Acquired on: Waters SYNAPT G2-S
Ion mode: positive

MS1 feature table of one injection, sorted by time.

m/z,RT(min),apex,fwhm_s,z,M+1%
171.149,0.69,9.4e2,42,-,-
130.086,0.75,2.1e3,24,-,-
200.127,0.83,1.7e3,17,-,-
158.128,0.83,1.7e3,24,-,-
147.076,0.83,1.5e3,20,-,-
245.076,0.83,1.4e3,16,-,-
155.045,0.83,1.4e3,17,-,-
146.027,0.83,1.3e3,17,-,-
154.061,0.89,1.1e3,24,-,-
347.977,0.95,1.6e3,12,-,-
353.082,0.95,1.4e3,25,-,-
173.960,0.95,1.2e3,25,-,-
261.987,0.95,1.1e3,16,-,-
145.966,0.95,1.0e3,20,-,-
365.040,0.95,9.7e2,25,-,-
258.979,0.95,6.5e2,20,-,-
232.986,0.95,5.0e2,40,-,-
163.086,1.03,1.9e3,20,-,-
230.138,1.03,1.7e3,20,-,-
197.005,1.03,1.6e3,13,-,-
222.073,1.03,1.6e3,16,-,-
186.991,1.03,8.2e2,28,-,-
121.076,1.03,7.8e2,16,-,-
124.991,1.03,7.3e2,16,-,-
199.960,1.03,6.2e2,16,-,-
242.982,1.03,6.0e2,25,-,-
347.032,1.03,4.6e2,20,-,-
168.029,1.09,1.8e3,20,-,-
168.980,1.09,9.4e2,16,-,-
360.030,1.09,9.0e2,16,-,-
198.073,1.17,2.1e3,16,-,-
122.027,1.17,1.7e3,16,-,-
213.123,1.17,1.2e3,20,-,-
107.073,1.17,8.3e2,16,-,-
144.991,1.17,3.4e2,33,-,-
191.036,1.22,1.6e3,23,-,-
384.186,1.22,1.4e3,36,-,-
222.038,1.22,1.2e3,20,-,-
442.103,1.22,1.2e3,20,-,-
208.062,1.22,1.1e3,25,-,-
121.064,1.22,1.0e3,16,-,-
267.077,1.22,9.0e2,25,-,-
273.059,1.22,7.9e2,40,-,-
126.971,1.22,6.5e2,31,-,-
356.169,1.22,6.4e2,23,-,-
193.929,1.22,6.3e2,48,-,-
201.036,1.22,4.4e2,36,-,-
172.976,1.22,4.3e2,23,-,-
196.058,1.30,1.9e3,15,-,-
237.087,1.30,9.5e2,33,-,-
110.008,1.30,4.2e2,36,-,-
310.128,1.30,2.7e2,20,-,-
348.068,1.36,2.2e3,16,-,-
169.047,1.36,9.3e2,25,-,-
153.911,1.36,5.0e2,28,-,-
218.928,1.36,4.7e2,20,-,-
130.966,1.36,4.6e2,31,-,-
139.987,1.36,4.0e2,28,-,-
237.017,1.42,2.2e3,12,-,-
143.081,1.42,1.7e3,12,-,-
189.043,1.42,1.3e3,20,-,-
303.986,1.42,1.1e3,36,-,-
242.012,1.42,7.2e2,53,-,-
141.958,1.42,6.8e2,40,-,-
300.050,1.42,6.5e2,28,-,-
301.074,1.42,6.2e2,28,-,-
380.091,1.42,4.9e2,15,-,-
125.986,1.42,4.8e2,31,-,-
114.970,1.42,3.9e2,28,-,-
158.961,1.42,3.7e2,25,-,-
252.108,1.50,2.2e3,16,-,-
140.081,1.50,1.7e3,15,-,-
190.046,1.50,1.5e3,25,-,-
206.042,1.50,1.3e3,20,-,-
136.048,1.50,6.7e2,23,-,-
117.934,1.50,5.7e2,25,-,-
268.910,1.50,4.9e2,23,-,-
279.092,1.55,2.3e3,202,-,-
205.051,1.55,2.1e3,16,-,-
195.911,1.55,1.9e3,36,-,-
359.036,1.55,1.4e3,16,-,-
113.963,1.55,1.2e3,53,-,-
190.932,1.55,6.3e2,31,-,-
151.922,1.55,6.3e2,36,-,-
112.956,1.55,4.5e2,28,-,-
177.957,1.55,3.8e2,20,-,-
142.966,1.55,3.5e2,28,-,-
237.977,1.63,2.0e3,12,-,-
159.065,1.63,1.7e3,20,-,-
129.014,1.63,1.2e3,12,-,-
128.070,1.63,1.2e3,12,-,-
413.264,1.63,8.6e2,40,-,-
161.071,1.69,1.3e3,13,-,-
144.066,1.69,1.1e3,16,-,-
162.022,1.83,2.1e3,42,-,-
193.096,1.83,1.8e3,49,-,-
169.072,1.83,1.7e3,12,-,-
401.103,1.83,1.4e3,20,-,-
264.085,1.89,2.2e3,32,-,-
366.117,1.89,1.9e3,53,-,-
162.091,1.89,1.7e3,25,-,-
112.038,1.89,1.6e3,17,-,-
415.119,1.89,1.6e3,20,-,-
182.117,1.89,1.5e3,37,-,-
287.105,1.97,2.1e3,22,-,-
239.139,1.97,1.8e3,36,-,-
412.123,1.97,1.7e3,34,-,-
168.101,1.97,1.7e3,32,-,-
368.097,1.97,1.5e3,29,-,-
370.111,1.97,1.5e3,29,-,-
212.127,1.97,1.2e3,29,-,-
439.119,2.03,2.1e3,46,-,-
299.108,2.03,2.1e3,24,-,-
267.082,2.03,2.0e3,36,-,-
396.124,2.03,1.6e3,53,-,-
200.127,2.03,1.1e3,40,-,-
193.085,2.11,2.2e3,32,-,-
339.068,2.11,2.2e3,45,-,-
218.116,2.11,2.2e3,17,-,-
335.113,2.11,2.1e3,37,-,-
264.122,2.11,2.0e3,29,-,-
306.134,2.11,2.0e3,42,-,-
133.064,2.11,1.9e3,57,-,-
188.107,2.11,1.9e3,29,-,-
290.137,2.11,1.7e3,32,-,-
369.114,2.11,1.7e3,54,-,-
394.109,2.11,1.5e3,29,-,-
294.133,2.11,1.5e3,25,-,-
351.106,2.11,1.5e3,32,-,-
265.067,2.11,1.4e3,17,-,-
246.112,2.17,2.1e3,37,-,-
421.109,2.17,2.0e3,41,-,-
384.128,2.17,2.0e3,29,-,-
191.081,2.17,2.0e3,37,-,-
407.093,2.25,2.2e3,32,-,-
387.159,2.25,2.0e3,24,-,-
425.103,2.25,1.7e3,37,-,-
323.109,2.25,1.5e3,34,-,-
318.132,2.25,1.4e3,41,-,-
139.075,2.31,2.0e3,49,-,-
184.097,2.37,1.0e3,32,-,-
385.109,2.45,2.2e3,34,-,-
183.100,2.45,1.9e3,49,-,-
247.095,2.45,1.7e3,44,-,-
443.147,2.45,1.1e3,24,-,-
293.099,2.51,1.6e3,29,-,-
291.121,2.51,1.3e3,37,-,-
179.106,2.51,1.2e3,49,-,-
313.161,2.51,1.2e3,32,-,-
237.110,2.51,1.1e3,37,-,-
175.111,2.51,9.0e2,77,-,-
317.102,2.51,9.0e2,40,-,-
441.136,2.59,1.6e3,57,-,-
273.074,2.59,1.4e3,57,-,-
305.100,2.65,2.1e3,20,-,-
403.099,2.65,2.1e3,12,-,-
419.093,2.65,1.4e3,32,-,-
253.141,2.65,1.2e3,52,-,-
195.100,2.65,1.2e3,45,-,-
433.109,2.65,1.1e3,65,-,-
219.137,2.65,7.7e2,72,-,-
453.172,2.73,1.5e3,37,-,-
277.141,2.73,8.3e2,20,-,-
201.053,2.73,6.7e2,49,-,-
173.095,2.79,1.2e3,60,-,-
193.122,2.79,1.1e3,136,-,-
163.111,2.79,9.9e2,52,-,-
147.116,2.79,9.1e2,65,-,-
145.065,2.85,2.3e3,15,-,-
203.069,2.85,2.2e3,41,-,-
103.054,2.85,1.3e3,15,-,-
141.018,2.85,1.2e3,37,-,-
217.122,2.85,9.8e2,62,-,-
211.108,2.85,8.4e2,25,-,-
205.122,2.85,6.6e2,93,-,-
145.101,2.93,2.2e3,25,-,-
297.129,2.93,2.1e3,37,-,-
128.062,2.93,1.6e3,25,-,-
141.069,2.93,1.5e3,42,-,-
417.114,2.93,1.2e3,40,-,-
259.095,2.93,1.2e3,37,-,-
143.085,2.93,1.0e3,42,-,-
271.098,2.93,8.5e2,29,-,-
189.127,2.93,7.9e2,20,-,-
252.122,2.99,1.7e3,28,-,-
521.234,2.99,1.4e3,28,-,-
195.086,2.99,7.9e2,65,-,-
133.101,3.06,2.1e3,33,-,-
251.125,3.06,1.7e3,90,-,-
296.149,3.06,1.5e3,20,-,-
301.074,3.06,1.3e3,28,-,-
281.135,3.06,1.1e3,17,-,-
414.267,3.06,1.0e3,49,-,-
151.111,3.06,9.9e2,45,-,-
297.166,3.06,8.5e2,41,-,-
123.117,3.06,4.0e2,25,-,-
467.151,3.12,1.9e3,20,-,-
405.114,3.12,1.4e3,45,-,-
279.120,3.12,1.3e3,49,-,-
235.132,3.12,8.6e2,28,-,-
